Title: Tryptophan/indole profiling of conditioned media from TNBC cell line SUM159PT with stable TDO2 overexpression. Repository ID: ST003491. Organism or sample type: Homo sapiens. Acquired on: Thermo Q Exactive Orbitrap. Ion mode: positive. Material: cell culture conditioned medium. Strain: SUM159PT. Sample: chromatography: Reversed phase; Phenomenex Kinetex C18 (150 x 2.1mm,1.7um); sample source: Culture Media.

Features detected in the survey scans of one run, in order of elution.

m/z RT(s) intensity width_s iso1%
228.986 287 2.2e4 3 -
242.982 287 1.3e4 3 -
113.007 288 2.4e4 10 -
88.525 288 1.7e4 5 -
82.022 288 1.6e4 4 -
114.073 288 1.6e4 5 -
90.091 288 1.7e4 2 -
182.993 289 2.2e4 10 -
101.012 289 1.8e4 6 -
90.008 289 3.8e4 2 -
124.041 289 2.9e4 5 -
269.210 289 1.6e4 3 -
175.119 289 1.6e4 2 -
148.097 289 1.4e4 5 -
111.023 289 1.9e4 8 -
113.096 289 1.6e4 8 -
125.529 290 1.8e4 3 -
133.061 290 1.6e4 8 -
86.506 291 1.7e4 4 -
138.066 291 1.5e4 5 -
99.092 291 1.5e4 3 -
90.008 291 2.7e4 4 -
88.525 292 1.2e4 3 -
97.028 293 2.0e4 15 -
139.050 293 9.7e4 6 -
86.079 293 1.3e4 4 -
187.133 295 1.5e4 7 -
110.016 295 3.3e4 12 -
223.169 295 1.2e4 5 -
130.017 295 1.2e4 4 -
139.050 295 1.2e5 4 -
154.997 296 3.2e4 4 -
116.524 296 2.5e4 4 -
129.102 296 2.1e4 10 -
91.524 296 2.1e4 7 -
102.030 296 1.6e4 4 -
168.977 296 1.4e4 4 -
110.025 296 1.4e4 4 -
102.022 296 1.3e4 4 -
112.087 297 1.8e4 10 -
135.992 297 1.6e4 3 -
197.001 297 1.4e4 3 -
182.978 297 1.3e4 4 -
145.929 297 1.2e4 3 -
